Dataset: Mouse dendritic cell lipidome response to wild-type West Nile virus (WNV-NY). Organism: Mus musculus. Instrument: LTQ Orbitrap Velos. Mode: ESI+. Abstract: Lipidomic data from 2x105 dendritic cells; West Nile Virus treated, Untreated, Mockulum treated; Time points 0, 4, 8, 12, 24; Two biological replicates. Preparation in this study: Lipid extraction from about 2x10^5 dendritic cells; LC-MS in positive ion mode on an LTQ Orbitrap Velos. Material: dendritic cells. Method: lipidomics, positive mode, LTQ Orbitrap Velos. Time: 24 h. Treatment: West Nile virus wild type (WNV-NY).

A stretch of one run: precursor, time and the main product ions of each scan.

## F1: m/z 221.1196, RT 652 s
95.0971 46, 99.1189 36, 123.0382 57, 124.0025 56, 135.1130 35, 141.9460 50, 147.1521 56, 148.9834 23, 151.0890 179, 153.0512 80, 161.1065 117, 163.0632 70, 164.9861 792, 175.1617 176, 179.2047 559, 192.1825 22, 193.1236 295, 202.0242 82, 203.1755 999, 205.0032 31

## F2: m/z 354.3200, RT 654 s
103.0762 999, 132.8898 55, 233.1733 49, 277.8659 41, 285.0118 132, 328.8238 61

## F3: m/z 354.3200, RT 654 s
103.0351 999, 167.9443 37, 171.1675 30, 175.1503 515, 222.0226 46, 225.1884 27, 251.1043 43, 255.2583 39, 266.1659 28, 267.0064 89, 274.0389 31, 277.1714 53, 282.1729 63, 291.3166 67, 294.1616 91, 296.9202 35, 298.0795 165, 301.2196 31, 309.2375 203, 310.2904 79, 312.0759 63, 318.2970 105, 319.1515 47, 322.0292 92, 324.2470 35, 325.3722 46, 336.2757 345, 337.2566 365

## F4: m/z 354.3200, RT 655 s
103.0197 999, 165.2026 33, 168.1331 34, 175.1440 452, 235.1422 44, 242.1001 34, 267.0983 259, 270.2631 30, 276.0973 29, 281.2182 44, 282.3029 164, 285.0367 30, 286.2680 27, 290.2816 30, 294.1917 93, 298.1221 94, 309.0805 205, 316.3373 35, 318.2929 116, 319.2678 45, 322.2353 26, 326.0798 57, 334.2199 66, 335.7451 49, 336.3518 247, 337.2601 626, 339.0969 32, 340.2005 35

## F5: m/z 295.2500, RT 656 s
149.1396 11, 152.0882 12, 153.0152 12, 156.1310 17, 157.1082 11, 161.0817 11, 169.1428 18, 170.1566 68, 171.1526 51, 176.1466 16, 179.0772 14, 180.1697 18, 193.1453 11, 196.1653 49, 197.1450 71, 207.1473 13, 211.1363 12, 231.2502 14, 232.1928 26, 235.1661 13, 241.1559 26, 242.1557 96, 259.1483 119, 260.1584 343, 263.2083 19, 276.1821 90, 277.1777 999, 278.1707 783

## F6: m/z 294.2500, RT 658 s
139.0676 12, 142.1589 10, 152.0843 10, 153.1102 13, 156.1166 35, 161.1425 35, 163.1112 15, 170.1168 163, 175.1891 36, 179.1842 22, 193.2126 10, 196.1759 101, 210.1753 26, 217.1805 20, 224.2662 11, 231.2094 25, 241.1966 118, 258.2588 34, 259.2031 446, 260.0369 12, 276.2380 999, 277.1954 947, 277.7994 64

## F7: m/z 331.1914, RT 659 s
175.0050 107, 176.9170 21, 180.0152 31, 181.1713 22, 203.1402 36, 219.0557 72, 223.1662 36, 231.0327 24, 243.1604 65, 244.0888 130, 244.9067 23, 253.0356 273, 254.9241 240, 257.1486 30, 271.1607 90, 273.2003 39, 274.1389 45, 275.0797 999, 284.0289 20, 285.1788 26, 286.2781 49, 287.1823 38, 289.2968 40, 295.2195 84, 299.3026 77, 301.2847 44, 313.1921 582, 314.2094 86

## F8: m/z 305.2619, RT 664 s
89.1181 67, 119.1045 28, 151.0980 471, 161.2105 29, 179.0653 89, 179.8652 25, 181.0720 25, 189.1558 56, 193.1174 38, 205.1739 52, 209.0341 26, 217.1249 103, 220.1640 30, 221.2081 50, 223.2205 28, 231.2201 133, 235.1635 27, 243.2664 104, 247.3073 33, 249.1357 810, 259.2718 122, 263.1992 79, 267.1263 24, 269.2202 95, 273.2222 274, 277.2931 79, 287.1914 999, 288.2203 666

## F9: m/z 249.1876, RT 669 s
81.1159 43, 95.1198 68, 109.1174 143, 127.1029 32, 133.0368 60, 135.1341 100, 139.0523 77, 147.1210 97, 149.1127 98, 153.1132 128, 161.1212 58, 163.2027 32, 165.1615 35, 175.1916 34, 179.2072 137, 187.1710 55, 189.1913 267, 191.2451 33, 193.1458 202, 203.1469 445, 205.2255 33, 207.1977 150, 213.2614 40, 214.1541 78, 217.1637 160, 221.2287 97, 231.1379 999, 232.2035 138

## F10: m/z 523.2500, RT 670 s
120.9935 55, 178.9855 149, 220.1522 53, 226.1194 95, 303.1686 87, 304.0814 79, 320.9552 50, 339.9995 31, 378.9349 35, 438.7262 35, 447.4294 161, 451.4057 55, 452.2511 33, 452.8839 35, 463.3998 78, 465.4478 177, 477.3615 324, 478.3196 999, 479.3456 46, 481.3839 107, 488.3216 40, 491.3000 54, 492.3085 451, 495.3808 49, 504.3932 165, 505.3570 647, 506.2792 179, 513.9768 32

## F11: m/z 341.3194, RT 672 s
95.0865 694, 114.0918 353, 121.1022 365, 121.8721 339, 123.1179 310, 126.0925 348, 133.1027 345, 151.1125 838, 160.9378 307, 180.1394 476, 182.1167 429, 194.1578 405, 196.1346 999, 219.1997 289, 223.1709 612, 249.2233 905, 277.2180 686, 278.2515 317, 279.1507 274, 284.8326 290

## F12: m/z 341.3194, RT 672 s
114.0885 17, 152.0827 16, 180.1167 20, 182.1537 36, 183.1262 10, 196.0558 167, 199.1862 22, 238.2107 12, 251.1537 14, 252.1469 24, 275.1585 19, 278.1773 999, 279.2340 17, 281.2347 12, 293.2007 210, 294.2624 39, 296.2548 102, 299.2251 10, 323.2455 319, 324.1740 94

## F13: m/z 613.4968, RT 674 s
303.3283 44, 318.2247 999, 330.0945 58, 343.3722 64, 355.2623 157, 356.3501 132, 357.1414 284, 358.0484 181, 359.2064 98, 416.8340 85, 509.2875 60, 526.0147 100, 527.0252 69, 529.3304 47, 541.3853 81, 544.6867 61, 555.5151 174, 557.1675 712, 563.3308 58, 568.2869 282, 569.5098 67, 577.2852 71, 587.2039 42, 595.5844 254, 596.4880 143, 597.6509 127, 602.4318 145, 605.5269 58

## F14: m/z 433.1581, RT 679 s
146.9683 24, 159.0107 27, 180.9818 10, 187.1183 13, 193.0353 15, 215.0880 107, 222.9786 120, 226.9965 22, 244.9332 145, 271.1675 14, 279.0267 357, 320.9961 410, 322.8678 12, 335.1578 90, 377.0576 999, 378.1773 16, 415.2771 27, 416.3361 11

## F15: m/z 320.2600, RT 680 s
157.0087 32, 191.0887 58, 257.3200 37, 260.1442 48, 292.2547 49, 302.1842 568, 303.2210 999

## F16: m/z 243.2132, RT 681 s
93.0836 21, 95.1234 61, 105.0955 47, 109.1199 35, 111.0889 17, 117.0153 33, 119.0963 31, 123.0808 90, 131.1070 350, 133.0343 104, 135.1397 68, 145.0959 381, 147.0938 271, 149.1629 78, 159.0473 608, 161.0502 375, 163.2001 41, 169.1662 23, 171.1262 20, 173.0775 999, 175.1560 102, 183.2054 20, 187.0931 874, 201.1655 298, 207.1502 20, 211.1338 145, 215.1033 341, 225.2590 122

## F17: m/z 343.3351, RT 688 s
143.0720 13, 147.1423 15, 205.1695 13, 217.2267 16, 231.1317 24, 241.3058 26, 243.1617 88, 255.2981 23, 263.1897 14, 271.2047 55, 275.2360 22, 280.2871 999, 281.2784 13, 283.3109 28, 287.1586 20, 298.2386 32, 299.2583 25, 307.2978 20, 311.2451 29, 312.2707 22, 313.0159 50, 314.2955 18, 315.3028 19, 321.2046 16, 325.2206 258, 326.1840 68, 331.9568 22, 333.9214 23

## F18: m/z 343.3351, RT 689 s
199.1955 25, 210.0886 15, 221.2730 17, 231.2250 15, 233.0361 15, 237.1382 28, 240.2364 24, 243.1315 95, 245.2835 15, 253.2114 23, 255.2259 33, 258.1741 16, 261.1666 18, 271.2706 168, 273.1879 16, 280.2511 999, 283.2339 24, 284.1865 15, 287.2509 18, 288.2177 15, 295.2819 59, 297.2503 23, 298.2545 104, 299.2424 16, 313.0837 91, 325.2449 289, 326.1989 76, 327.1730 21

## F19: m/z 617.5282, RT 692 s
175.1450 93, 222.1641 84, 292.1820 73, 302.1596 140, 307.1871 70, 320.2391 855, 337.1029 91, 347.9695 81, 393.2635 101, 401.0150 74, 411.2746 102, 414.2855 70, 418.1278 128, 428.3918 82, 463.3505 101, 471.2065 162, 473.5057 86, 503.6140 78, 557.7206 156, 561.3026 170, 562.5065 80, 581.2303 842, 582.4213 280, 585.3727 350, 599.4569 999, 600.5096 366, 601.3810 231, 606.1495 166

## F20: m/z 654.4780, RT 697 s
200.1418 999, 299.1637 81, 320.3419 20, 357.2892 12, 358.2427 31, 391.2672 55, 393.2465 176, 409.2594 209, 437.2562 799, 453.9876 27, 455.2102 952, 456.1405 20, 618.8255 13, 634.5784 33, 636.6776 65, 637.4308 61, 646.0175 11

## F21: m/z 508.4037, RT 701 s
200.2209 58, 222.9811 122, 226.0903 27, 279.2256 77, 289.2808 30, 297.1474 28, 308.2073 35, 309.2300 153, 334.7046 37, 360.0608 83, 366.2329 37, 418.4324 28, 421.2724 34, 436.8777 58, 445.3429 53, 448.3061 69, 449.2758 387, 450.2080 63, 453.1758 999, 453.9773 49, 454.7016 36, 463.1849 109, 473.3910 45, 476.3319 146, 481.3288 41, 490.4172 246, 491.2842 224, 500.4027 93

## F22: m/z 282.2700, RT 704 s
151.1777 11, 153.1728 14, 167.1671 12, 168.1285 13, 170.2032 12, 172.2108 11, 179.1923 10, 180.1252 18, 184.2013 13, 198.2216 13, 199.1961 12, 200.2390 11, 219.2513 23, 226.2589 11, 228.1808 19, 245.2053 34, 246.2255 19, 247.2112 345, 250.1178 21, 264.2711 103, 265.2328 999, 265.9902 14

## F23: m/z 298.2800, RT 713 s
225.1432 73, 226.1557 210, 238.1448 14, 244.1641 21, 245.2842 41, 262.2096 18, 263.2259 170, 280.2442 999, 281.2146 214

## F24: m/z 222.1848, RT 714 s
95.0864 12, 112.1442 11, 117.0452 12, 136.8969 11, 166.0614 18, 172.0360 12, 186.0377 12, 194.1284 19, 200.2007 18, 222.1845 999

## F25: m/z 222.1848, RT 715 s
109.1364 89, 123.1057 107, 134.1220 123, 143.9301 114, 148.1028 117, 150.1577 65, 150.9079 214, 152.1773 237, 159.0229 51, 160.2070 47, 161.1135 165, 162.0910 89, 165.1439 434, 166.0835 512, 176.1110 620, 178.9500 77, 180.1153 201, 187.1252 329, 194.1247 341, 204.2127 999, 205.1203 741

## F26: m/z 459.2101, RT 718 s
297.1826 33, 347.1461 29, 353.2113 617, 354.0717 11, 387.1824 161, 395.3770 22, 403.1536 999, 404.1434 20, 413.3740 25, 441.3641 58, 442.3034 38

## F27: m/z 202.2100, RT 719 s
103.0955 20, 202.2089 999

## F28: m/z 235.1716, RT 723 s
123.1205 19, 135.0812 40, 137.0760 53, 147.0365 20, 149.1784 37, 151.1310 26, 163.1428 15, 165.1814 22, 171.1413 11, 175.0291 59, 177.1051 19, 179.0912 833, 180.0339 16, 183.0916 11, 189.1147 38, 193.1260 184, 203.1235 27, 207.0711 15, 217.1638 999, 218.0729 18

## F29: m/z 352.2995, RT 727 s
101.1346 62, 121.0294 29, 165.0661 71, 202.0779 29, 210.2469 31, 226.2312 41, 231.2643 37, 254.2236 33, 264.0644 41, 267.1296 34, 270.1370 81, 275.3105 35, 280.2332 71, 289.2342 56, 292.2545 109, 293.2971 73, 294.2012 100, 296.1836 57, 304.2344 31, 306.2169 45, 307.1677 165, 310.3562 65, 311.0860 43, 316.2324 57, 317.1832 571, 320.2444 124, 334.2542 868, 335.2482 999

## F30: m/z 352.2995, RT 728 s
150.1004 45, 164.9961 74, 193.9816 51, 201.1545 50, 226.2543 40, 235.2959 48, 239.1101 98, 250.2833 63, 262.3071 90, 267.1018 39, 278.3431 80, 279.1627 49, 282.2780 82, 288.2982 57, 289.1758 46, 293.0551 154, 294.1077 50, 306.2676 89, 307.2881 106, 309.6842 45, 316.3340 505, 317.3122 752, 320.2042 98, 322.3965 41, 324.3452 120, 334.3027 999, 335.2730 963, 343.3911 137

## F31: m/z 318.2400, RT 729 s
93.1016 17, 151.0971 23, 154.9887 15, 173.1797 17, 174.0427 30, 180.0969 29, 191.2033 26, 220.1874 32, 227.1311 30, 230.2129 24, 234.1838 19, 245.1337 45, 246.1404 27, 255.2814 16, 258.0954 110, 263.0275 28, 264.2876 53, 272.1603 36, 273.1204 26, 273.7796 19, 276.1966 31, 277.1404 33, 283.2194 51, 285.9596 21, 290.2637 62, 300.3377 313, 301.2240 251, 318.2400 999

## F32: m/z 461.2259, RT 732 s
297.0895 37, 349.0566 35, 353.1716 965, 405.1257 999, 405.9812 14

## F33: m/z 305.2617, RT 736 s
113.1001 34, 123.1496 98, 133.1528 46, 149.0898 40, 151.1068 531, 165.1164 41, 173.1536 35, 177.1090 49, 179.1397 224, 193.2093 50, 217.1265 34, 231.1837 32, 235.1803 105, 241.2848 29, 243.2520 89, 245.1972 75, 247.2476 48, 249.1841 173, 251.2302 36, 259.2625 180, 260.2300 34, 261.2314 43, 269.2521 75, 273.2139 40, 277.2201 117, 287.2263 999, 288.2086 167, 289.3244 44

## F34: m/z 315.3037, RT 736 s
101.1390 375, 105.0340 608, 187.1127 999, 239.1424 415, 269.1896 521, 297.1856 786, 298.2184 644

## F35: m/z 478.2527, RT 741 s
195.0760 70, 201.2270 209, 205.1118 49, 283.2008 51, 320.3397 131, 328.3090 103, 331.2658 63, 335.9351 87, 373.1098 103, 390.3025 50, 392.9645 197, 394.0036 70, 398.2022 52, 409.9421 50, 415.1924 235, 419.2627 51, 421.1893 131, 422.1635 617, 433.4715 145, 434.3882 95, 441.2112 48, 443.3600 169, 448.9593 108, 456.2736 49, 460.3179 272, 461.2385 999, 469.3645 57, 470.2783 100

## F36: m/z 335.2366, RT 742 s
113.0929 57, 149.0074 450, 152.1726 59, 177.1067 43, 195.1992 128, 205.0842 807, 207.1863 42, 221.1546 80, 223.1447 490, 233.2704 52, 243.2707 58, 249.1380 47, 251.1248 58, 261.2207 222, 263.3311 174, 275.0889 111, 277.2989 218, 279.1238 129, 289.3250 109, 290.3081 50, 291.3651 78, 297.3015 55, 299.3457 86, 303.2330 161, 305.2822 51, 317.3605 999, 318.3402 236, 326.2275 87

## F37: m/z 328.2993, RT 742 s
98.9850 999, 154.0745 309, 195.0377 240, 233.0390 161, 233.1075 231, 234.0399 362, 312.2350 524

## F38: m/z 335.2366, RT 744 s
123.1017 47, 148.9767 310, 165.0858 44, 177.1194 79, 185.2014 30, 195.0749 112, 201.1349 42, 205.0122 673, 221.2198 86, 223.0489 477, 225.1261 40, 245.2077 64, 247.1706 28, 261.1381 86, 263.1775 50, 265.2818 31, 266.1156 45, 273.0347 27, 275.1702 101, 277.1824 205, 278.2124 38, 279.2089 282, 289.2140 53, 290.2518 88, 291.3040 56, 303.3797 97, 317.2060 999, 318.2301 357

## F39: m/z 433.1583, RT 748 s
147.1246 26, 159.0823 24, 187.1051 14, 189.1735 14, 193.0787 13, 205.1209 14, 208.9217 15, 210.8846 16, 215.1510 72, 223.0523 105, 226.9508 16, 244.9646 124, 271.2890 26, 279.0915 212, 318.9785 27, 320.1962 11, 321.0014 516, 322.0355 24, 322.9980 147, 323.9456 11, 335.2509 62, 347.1134 15, 377.1028 999, 378.1969 17, 387.3085 11, 398.3810 17, 415.2177 46, 416.2520 57

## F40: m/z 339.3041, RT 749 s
169.2079 11, 177.0923 11, 193.2046 12, 211.2031 15, 229.2627 14, 235.0602 11, 247.2693 37, 249.1852 25, 251.1334 11, 255.1175 24, 265.1364 27, 267.2999 100, 275.0442 50, 279.1987 28, 283.2750 41, 294.2042 999, 295.2577 40, 296.3540 15, 297.3050 39, 303.3276 78, 307.2910 89, 309.1891 20, 311.2464 11, 321.2611 709, 322.2184 78, 323.2211 13

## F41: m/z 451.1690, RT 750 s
331.1660 57, 339.0163 14, 377.0923 24, 387.2367 703, 395.1075 999, 395.7448 32, 433.1614 578, 434.0478 12

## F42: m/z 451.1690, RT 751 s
331.1476 58, 339.0909 18, 377.1072 24, 387.2057 688, 388.1042 13, 395.0916 999, 395.9001 23, 433.1338 579, 434.1342 13

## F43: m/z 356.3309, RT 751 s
97.9868 99, 120.9485 91, 130.1016 104, 162.8063 101, 247.7621 105, 285.0117 344, 286.0130 999, 287.0096 313, 302.2419 135, 318.2423 508, 338.2236 148

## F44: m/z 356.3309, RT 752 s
217.1825 38, 229.1260 60, 235.1384 38, 237.1188 43, 255.2560 46, 267.2173 83, 268.1705 118, 269.0552 121, 283.2739 112, 284.2384 376, 285.1281 105, 293.2412 102, 296.1694 148, 297.1572 88, 310.2891 60, 311.3407 218, 313.1004 38, 314.3181 53, 318.3083 438, 320.2223 79, 321.2406 37, 324.2306 116, 325.1763 69, 326.0974 78, 329.2819 51, 338.2881 999, 339.2271 452, 340.1814 50

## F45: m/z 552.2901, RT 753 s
331.1337 36, 377.0945 14, 387.1963 136, 395.1050 187, 433.1577 99, 451.1683 999

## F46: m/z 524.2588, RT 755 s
137.1826 36, 179.0531 47, 199.1075 33, 247.2536 28, 282.3503 27, 354.2658 39, 365.1672 35, 393.2767 63, 408.3980 40, 424.2976 41, 451.1288 999, 461.2431 98, 464.4307 65, 469.0701 311, 479.2142 125, 481.2869 91, 482.2152 455, 492.3207 101, 495.9492 41, 501.6080 33, 506.0597 488, 507.2331 879, 508.2798 46, 509.3047 32, 511.6563 53, 512.3016 46, 515.0309 100, 516.1507 65

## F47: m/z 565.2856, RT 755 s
98.1031 53, 101.9069 54, 146.8398 52, 195.0374 102, 241.0079 53, 282.2817 143, 310.3129 121, 327.3399 60, 345.0270 55, 379.7212 56, 381.9579 53, 387.1977 174, 390.8456 59, 394.1629 57, 395.1042 212, 451.1678 999, 509.2242 375, 519.1050 53, 534.8755 74

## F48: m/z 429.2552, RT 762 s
90.0630 45, 98.9850 999, 117.1265 43, 149.0454 228, 173.1318 46, 201.1284 87, 208.9543 309, 216.8934 44, 219.1399 101, 229.1637 48, 233.1544 70, 331.1307 51, 341.0203 307, 359.0305 712, 370.2439 43, 383.2954 135, 387.1524 51, 391.2980 53, 400.2731 49, 410.1829 55, 411.2505 58, 411.2921 76, 412.0592 45, 413.9720 50

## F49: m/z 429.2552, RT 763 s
177.1765 28, 179.0270 44, 201.1072 43, 208.9678 67, 211.0459 37, 219.2236 148, 229.1367 55, 233.1446 136, 285.2435 60, 303.2944 44, 318.8605 461, 339.3430 32, 341.0393 747, 355.3821 55, 357.3904 80, 365.2950 57, 371.3699 53, 373.1579 90, 375.2785 45, 383.2710 673, 384.1562 63, 385.3504 43, 386.4778 55, 393.3784 92, 397.2014 34, 401.3614 47, 411.3184 999, 412.3785 156

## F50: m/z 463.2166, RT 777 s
145.0646 28, 163.1750 28, 173.1032 36, 175.1615 43, 225.2600 71, 228.1552 39, 279.2711 102, 293.2726 32, 329.3326 57, 349.3153 79, 381.3558 48, 403.3853 103, 404.3372 50, 406.2304 45, 407.1842 999, 407.7855 44, 409.4136 44, 417.3737 447, 418.4166 38, 419.3745 89, 427.3749 178, 428.3958 72, 431.2266 77, 434.3424 118, 445.3409 457, 446.3374 771, 455.0287 143, 460.1840 78

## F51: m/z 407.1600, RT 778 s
121.0240 33, 175.0169 66, 227.0497 11, 231.0802 30, 295.0336 220, 350.1047 19, 351.0967 999, 407.1585 36
